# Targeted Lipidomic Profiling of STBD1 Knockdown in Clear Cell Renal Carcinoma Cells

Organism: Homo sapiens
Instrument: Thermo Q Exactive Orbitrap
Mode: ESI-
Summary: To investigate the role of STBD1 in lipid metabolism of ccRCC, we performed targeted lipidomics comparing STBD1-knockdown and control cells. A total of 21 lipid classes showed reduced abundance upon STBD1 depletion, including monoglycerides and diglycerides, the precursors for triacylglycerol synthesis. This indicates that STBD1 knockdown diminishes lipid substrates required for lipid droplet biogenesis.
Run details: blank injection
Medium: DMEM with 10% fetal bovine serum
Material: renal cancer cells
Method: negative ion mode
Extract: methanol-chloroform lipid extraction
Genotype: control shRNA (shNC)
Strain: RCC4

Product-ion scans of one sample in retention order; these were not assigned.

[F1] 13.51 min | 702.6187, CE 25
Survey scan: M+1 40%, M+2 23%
76.3468 17
81.4586 16
89.0348 20
96.7170 16
97.4796 100
485.5244 22
533.6822 24

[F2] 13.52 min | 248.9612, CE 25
112.9844 100

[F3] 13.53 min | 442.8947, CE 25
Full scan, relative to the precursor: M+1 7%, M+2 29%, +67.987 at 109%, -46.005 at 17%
102.9556 100
112.9843 20
120.0985 12
150.1893 11
172.1589 12
238.9314 28
316.0045 11
422.8469 13

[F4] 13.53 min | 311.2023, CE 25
101.9922 5
116.0512 5
147.9639 5
149.0959 13
174.9553 100
217.2575 5
242.9437 7
283.9599 6
285.8757 7
311.1994 94

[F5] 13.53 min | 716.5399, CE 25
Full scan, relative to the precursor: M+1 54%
78.9167 10
80.9146 100
116.9910 7
180.8011 5
593.4977 6
681.9019 6

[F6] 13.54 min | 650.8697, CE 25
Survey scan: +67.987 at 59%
124.8979 22
174.9552 94
177.0574 24
242.9432 100
310.9305 39
373.9804 20
575.8734 60
587.5600 23

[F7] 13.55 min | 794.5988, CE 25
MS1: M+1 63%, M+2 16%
80.0927 10
100.9317 28
115.9195 100
122.0644 11
149.1375 13
158.9747 82
335.7432 11
413.7405 10

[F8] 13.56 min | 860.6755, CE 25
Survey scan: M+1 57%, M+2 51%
94.9294 65
112.9846 78
195.8228 61
248.9609 92
316.9485 100
338.0701 67
843.5781 84

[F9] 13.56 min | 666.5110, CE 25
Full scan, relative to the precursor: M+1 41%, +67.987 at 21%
78.9574 14
88.1165 9
152.9945 38
241.2173 100
288.2932 28
291.7057 10
377.2101 39
389.6847 10
395.2231 22
666.5093 27

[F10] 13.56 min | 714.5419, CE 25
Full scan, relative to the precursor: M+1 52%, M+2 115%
78.9175 100
92.1259 9
93.0725 9
102.9549 26
112.0008 10
112.9836 10
135.0209 8
238.9317 23
248.9604 10
306.9182 27

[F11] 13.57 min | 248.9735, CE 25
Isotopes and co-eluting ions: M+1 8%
112.9844 2
248.9732 100

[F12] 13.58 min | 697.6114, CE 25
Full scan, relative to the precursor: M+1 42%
79.3569 25
92.2573 23
97.4786 100
134.3922 21
149.4151 23
185.1127 23
388.9512 26

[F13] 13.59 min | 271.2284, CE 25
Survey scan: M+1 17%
79.7038 17
80.3877 19
97.4815 20
271.2276 100

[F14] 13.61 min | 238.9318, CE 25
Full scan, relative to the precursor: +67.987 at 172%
102.9555 100
112.9841 11
195.1386 8

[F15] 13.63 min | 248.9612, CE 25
112.9843 100

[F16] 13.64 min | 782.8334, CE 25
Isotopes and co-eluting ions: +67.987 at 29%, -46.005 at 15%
99.9877 51
102.9554 93
145.1405 52
238.9313 100
306.9185 64
324.8651 50
467.4555 58
731.2024 57

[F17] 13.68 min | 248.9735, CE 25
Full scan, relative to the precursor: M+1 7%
112.9843 2
248.9732 100

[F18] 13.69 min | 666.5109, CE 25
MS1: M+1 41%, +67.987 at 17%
78.9570 29
122.9439 14
143.1157 12
152.9946 32
241.2169 100
288.2928 43
303.1606 13
377.2098 58
395.2203 18
666.5048 22

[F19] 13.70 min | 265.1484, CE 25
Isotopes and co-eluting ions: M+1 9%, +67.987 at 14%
76.8728 4
82.0840 4
96.9584 8
151.1010 4
173.1431 5
216.8696 4
219.8458 9
265.1482 100

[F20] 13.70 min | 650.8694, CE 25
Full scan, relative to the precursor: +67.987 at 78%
174.9558 97
242.9437 100
300.8753 17
310.9309 25
447.7782 20
640.3611 20

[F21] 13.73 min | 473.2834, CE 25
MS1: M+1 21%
75.7056 8
97.4799 14
473.2843 100

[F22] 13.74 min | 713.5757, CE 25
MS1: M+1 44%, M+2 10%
150.1908 49
158.0294 51
257.0715 65
283.2646 100
451.4785 56
572.0538 67

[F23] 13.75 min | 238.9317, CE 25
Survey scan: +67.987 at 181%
102.9556 100
112.9842 6
195.1389 12

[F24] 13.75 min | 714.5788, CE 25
102.9555 67
112.9843 50
118.9474 27
157.8035 28
180.9724 32
238.9314 100
306.9200 85
454.1064 32
575.1547 32

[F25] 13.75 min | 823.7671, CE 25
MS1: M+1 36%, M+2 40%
97.4813 100
101.8625 80
230.6608 87
653.6166 95
699.8483 98

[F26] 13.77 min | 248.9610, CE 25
112.9843 100

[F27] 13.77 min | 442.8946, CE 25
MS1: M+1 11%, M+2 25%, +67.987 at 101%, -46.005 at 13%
87.0682 9
102.9557 100
112.9843 23
221.8951 9
238.9316 43

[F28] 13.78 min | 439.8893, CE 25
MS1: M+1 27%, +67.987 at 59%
101.1188 31
105.9146 28
121.9975 25
235.9266 100
266.8647 30
350.2842 28

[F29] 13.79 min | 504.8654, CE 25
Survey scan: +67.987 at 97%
100.0276 34
120.8388 31
164.9266 100
174.9555 65
211.0640 29
232.9136 64
328.7042 27
358.9355 25
423.9030 30
502.6750 27

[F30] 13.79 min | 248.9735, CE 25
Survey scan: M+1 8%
112.9844 2
248.9732 100

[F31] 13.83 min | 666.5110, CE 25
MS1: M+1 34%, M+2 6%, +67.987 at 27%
78.9570 28
152.9952 47
176.9687 16
241.2171 100
288.2930 38
288.7832 15
377.2090 34
395.2186 20
424.2861 23
666.5017 30

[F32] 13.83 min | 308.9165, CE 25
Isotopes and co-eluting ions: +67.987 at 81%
97.4771 57
104.9526 100
112.9840 20
143.5402 10
153.9650 9

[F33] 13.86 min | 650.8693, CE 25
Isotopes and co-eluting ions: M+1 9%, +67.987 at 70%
84.9225 18
122.1232 18
133.9807 19
174.9553 100
242.9435 83
310.9323 25
378.9188 23

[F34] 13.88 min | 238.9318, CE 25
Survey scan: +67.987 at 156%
102.9556 100
112.9841 9
195.1393 8

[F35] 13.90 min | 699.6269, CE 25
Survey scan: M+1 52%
165.1662 31
197.1651 30
227.1948 33
306.7618 32
575.7448 68
575.8337 100

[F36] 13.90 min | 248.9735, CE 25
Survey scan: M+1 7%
112.9844 2
248.9732 100

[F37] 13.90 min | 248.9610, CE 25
112.9844 100

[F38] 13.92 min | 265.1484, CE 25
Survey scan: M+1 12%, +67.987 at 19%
96.9587 9
140.0420 7
219.8444 19
224.0292 7
265.1478 100

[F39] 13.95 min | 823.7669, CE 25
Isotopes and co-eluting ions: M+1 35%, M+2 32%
79.0857 41
82.0738 39
215.0216 36
575.7484 100
598.7283 40

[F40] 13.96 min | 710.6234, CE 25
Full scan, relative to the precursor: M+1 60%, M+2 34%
97.4752 100
97.4820 67
105.8052 32
116.3078 32
127.8050 32
132.5028 36
157.8064 30
206.5809 37
504.2727 35
538.0050 37

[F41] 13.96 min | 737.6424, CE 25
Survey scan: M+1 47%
122.0510 82
186.9489 92
242.7811 87
418.5104 100
424.4166 97

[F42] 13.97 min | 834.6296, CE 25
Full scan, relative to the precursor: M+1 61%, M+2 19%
100.9319 26
105.0079 10
115.9196 100
120.9435 11
158.9744 67
200.8168 12
278.0226 12
480.6592 12
606.3900 15
735.9412 14

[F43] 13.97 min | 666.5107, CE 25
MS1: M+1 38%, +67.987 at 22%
78.9575 14
152.9951 39
241.2176 100
288.2928 27
377.2100 40
395.2202 12
396.8875 11
416.2595 10
427.8777 11
666.5063 27

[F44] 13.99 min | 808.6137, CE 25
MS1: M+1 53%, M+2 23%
100.9325 33
104.0624 2
115.9195 100
116.9270 3
158.9747 82
459.7433 2
462.4072 2
658.3184 2
669.3399 2

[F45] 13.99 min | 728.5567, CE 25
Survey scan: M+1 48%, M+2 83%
78.9175 100
97.4791 5

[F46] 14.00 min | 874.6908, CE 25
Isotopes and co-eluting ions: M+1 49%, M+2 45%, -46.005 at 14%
170.8425 40
355.9394 45
418.3517 50
874.6915 100

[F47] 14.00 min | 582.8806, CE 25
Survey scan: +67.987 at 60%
78.0856 32
165.1119 32
166.1793 32
174.9557 100
179.9458 33
212.0791 31
242.9438 59

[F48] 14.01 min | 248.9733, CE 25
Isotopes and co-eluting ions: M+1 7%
112.9844 2
248.9732 100

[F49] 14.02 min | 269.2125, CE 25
253.7148 8
269.2126 100

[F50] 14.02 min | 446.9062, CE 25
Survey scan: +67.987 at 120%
97.4785 17
121.4941 10
174.9551 100
242.9434 34

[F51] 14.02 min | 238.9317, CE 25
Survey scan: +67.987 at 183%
100.1259 5
102.9555 100
112.9841 9
117.1056 4
195.1385 8

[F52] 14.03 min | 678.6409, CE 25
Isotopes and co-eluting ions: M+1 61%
150.8457 95
303.2487 100
455.9028 96
678.6362 99

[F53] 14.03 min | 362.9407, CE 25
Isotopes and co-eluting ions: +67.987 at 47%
85.1271 18
93.9369 17
117.1679 16
158.9774 100
219.1085 17
255.5233 18

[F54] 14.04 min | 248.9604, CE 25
112.9844 100

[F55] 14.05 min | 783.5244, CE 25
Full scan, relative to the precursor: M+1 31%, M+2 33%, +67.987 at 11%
103.9186 59
127.9306 18
149.9039 22
175.9203 34
499.2893 28
503.2837 57
691.5134 29
708.3528 17
783.5201 100

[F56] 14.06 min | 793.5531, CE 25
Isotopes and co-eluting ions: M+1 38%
103.9185 62
426.4795 29
575.7997 38
670.3997 31
780.9807 29
793.5491 100

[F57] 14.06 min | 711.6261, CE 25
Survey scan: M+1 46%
218.9641 94
264.1334 100
328.9296 84
392.4313 94
507.8571 89

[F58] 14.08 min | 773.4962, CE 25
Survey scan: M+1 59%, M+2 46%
75.8765 13
125.8719 22
142.8751 51
164.1818 16
349.9247 15
435.8807 16
555.2839 19
773.4957 100

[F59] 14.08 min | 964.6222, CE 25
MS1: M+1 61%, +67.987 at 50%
281.2485 100
367.3571 26
525.7487 18
575.8021 68
664.0566 18
770.4926 21
828.6483 73

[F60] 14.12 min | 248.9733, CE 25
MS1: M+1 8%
112.9844 2
248.9732 100

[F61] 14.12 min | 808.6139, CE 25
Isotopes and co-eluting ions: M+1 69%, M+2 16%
100.9319 24
115.9195 100
134.9630 7
158.9745 65
261.7886 8
702.7030 9

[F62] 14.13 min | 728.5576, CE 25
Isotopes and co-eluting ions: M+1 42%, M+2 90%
78.9175 100
111.9127 8
124.9840 8
381.8038 9

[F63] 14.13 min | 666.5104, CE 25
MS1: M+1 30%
78.9573 17
118.8632 13
152.9948 55
198.9737 13
212.9332 13
241.2171 100
288.2928 42
377.2094 41
395.2251 14
666.5045 20

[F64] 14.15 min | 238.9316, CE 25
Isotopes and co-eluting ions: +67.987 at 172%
82.8756 4
88.9590 5
102.9555 100
104.0593 4
112.9840 11
195.1386 7

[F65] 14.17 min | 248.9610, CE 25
112.9843 100

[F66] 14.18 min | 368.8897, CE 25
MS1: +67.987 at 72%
91.2417 13
97.4804 46
113.2818 17
141.7502 15
164.9267 100
174.9557 21

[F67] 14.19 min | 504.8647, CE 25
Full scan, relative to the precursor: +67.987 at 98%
85.6310 51
97.4796 64
164.9258 70
174.9549 100

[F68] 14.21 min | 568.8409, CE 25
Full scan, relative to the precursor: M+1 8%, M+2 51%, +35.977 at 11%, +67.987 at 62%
97.4797 56
102.9555 49
190.3711 46
228.9030 100
325.5262 44

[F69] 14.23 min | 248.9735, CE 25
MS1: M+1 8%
112.9843 2
248.9732 100

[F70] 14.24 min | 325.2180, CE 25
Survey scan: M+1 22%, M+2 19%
97.4801 8
108.9378 6
254.6136 6
255.3391 6
325.2177 100

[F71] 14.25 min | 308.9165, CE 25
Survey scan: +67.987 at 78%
81.6749 12
97.4786 14
101.3256 12
104.9526 100
112.9840 17
121.5133 12
136.6519 12
166.0414 10
207.3639 11

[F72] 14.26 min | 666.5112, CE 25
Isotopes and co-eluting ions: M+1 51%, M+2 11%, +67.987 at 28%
78.9569 16
152.9951 53
216.9625 11
241.2173 100
288.2930 34
377.2104 51
395.2234 20
489.5983 14
666.5115 19

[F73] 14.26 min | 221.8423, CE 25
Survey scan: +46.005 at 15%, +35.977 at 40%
161.8940 15
162.8388 12
221.8421 100

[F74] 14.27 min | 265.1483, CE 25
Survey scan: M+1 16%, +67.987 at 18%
89.2080 8
93.9438 8
97.4791 12
102.3370 8
114.4878 8
118.3474 8
190.5597 10
209.2795 8
219.8454 12
265.1479 100

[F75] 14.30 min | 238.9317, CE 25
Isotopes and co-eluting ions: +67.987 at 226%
102.9555 100
112.8887 4
112.9841 14
141.9504 5
195.1388 7

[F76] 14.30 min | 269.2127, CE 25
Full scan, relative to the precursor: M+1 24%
107.0487 8
269.2125 100

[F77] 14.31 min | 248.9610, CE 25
112.9844 100

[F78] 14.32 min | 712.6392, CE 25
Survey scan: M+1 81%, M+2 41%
78.8808 63
88.9702 72
155.1583 65
231.1345 76
272.7681 100
457.6780 74
524.2936 84
524.3743 97

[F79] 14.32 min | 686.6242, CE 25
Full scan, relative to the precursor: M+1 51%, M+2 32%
130.0537 86
210.1414 85
403.3559 99
602.2010 100

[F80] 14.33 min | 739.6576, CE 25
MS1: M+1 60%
111.9909 71
169.2214 79
223.2078 71
695.3991 100

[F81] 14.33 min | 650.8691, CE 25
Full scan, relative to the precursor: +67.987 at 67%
89.0837 17
160.8716 16
174.9556 100
242.9432 90
260.1031 17
278.2553 18
310.9321 30
378.9183 23
496.2286 18
575.8153 67

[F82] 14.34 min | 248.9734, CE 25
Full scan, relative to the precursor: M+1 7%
112.9843 2
248.9732 100

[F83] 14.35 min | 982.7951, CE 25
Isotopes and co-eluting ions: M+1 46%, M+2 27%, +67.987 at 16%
112.9838 28
212.1031 23
236.8420 24
255.2328 100
550.1182 23

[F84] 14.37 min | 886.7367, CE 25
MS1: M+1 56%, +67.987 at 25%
89.0223 23
96.0829 19
119.0337 20
156.8134 20
239.3008 22
678.6808 100
749.7078 24
840.7290 74

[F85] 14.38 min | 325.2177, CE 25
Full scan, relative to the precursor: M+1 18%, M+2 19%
163.1122 8
188.8658 7
279.8567 8
325.2170 100

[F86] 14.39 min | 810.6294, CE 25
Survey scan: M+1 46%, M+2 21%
100.9322 34
115.9195 98
116.0048 3
123.0046 3
154.9701 2
158.9746 100
200.0209 3
585.5397 3
632.2307 3

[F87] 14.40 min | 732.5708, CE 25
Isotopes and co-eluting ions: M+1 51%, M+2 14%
78.9173 13
80.9154 100
220.1021 2
430.7729 2
448.4167 2

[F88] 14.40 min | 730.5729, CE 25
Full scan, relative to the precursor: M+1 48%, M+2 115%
78.9174 100
97.4774 6

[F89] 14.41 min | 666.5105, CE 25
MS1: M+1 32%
78.9572 17
152.9953 58
239.9884 13
241.2169 100
246.0730 15
288.2926 34
377.2105 53
395.2175 25
479.5344 15
666.5129 36

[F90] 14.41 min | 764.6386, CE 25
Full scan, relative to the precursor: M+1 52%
112.9843 100
210.9613 9
281.8546 10
303.9366 12
429.2421 10
435.1211 10

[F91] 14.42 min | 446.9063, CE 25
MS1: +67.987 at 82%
105.0751 11
146.9942 11
148.0575 10
174.9557 100
242.9434 56
402.1700 12

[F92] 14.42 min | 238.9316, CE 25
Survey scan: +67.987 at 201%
102.9555 100
112.9840 11
195.1385 4
203.9026 4
236.8249 4

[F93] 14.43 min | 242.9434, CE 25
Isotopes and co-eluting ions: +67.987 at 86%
146.9601 29
174.9553 100
192.9314 4
225.1486 5

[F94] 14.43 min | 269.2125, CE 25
225.2230 9
269.2127 100

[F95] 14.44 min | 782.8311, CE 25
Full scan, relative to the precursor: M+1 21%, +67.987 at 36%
79.0528 26
92.1225 24
102.9551 45
118.9685 25
138.0405 25
238.9302 63
306.9168 55
454.0724 23
575.7871 100
722.6224 26

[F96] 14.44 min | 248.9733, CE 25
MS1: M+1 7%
112.9844 2
248.9732 100

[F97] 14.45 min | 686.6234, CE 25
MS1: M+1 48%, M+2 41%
92.6050 77
97.0340 86
97.4755 85
119.7726 79
201.6398 100
216.3458 77
337.2130 96

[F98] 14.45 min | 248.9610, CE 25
112.9844 100

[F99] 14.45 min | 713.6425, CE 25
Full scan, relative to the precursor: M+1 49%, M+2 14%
96.9274 100
128.1530 79
204.0767 83
274.9677 87
329.8419 94
349.9772 88
554.2921 89
662.0679 85

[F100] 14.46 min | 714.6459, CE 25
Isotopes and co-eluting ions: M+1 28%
102.9552 100
112.9841 40
204.1535 35
206.1875 43
238.9317 74
306.9181 88
309.2683 36
654.4755 48
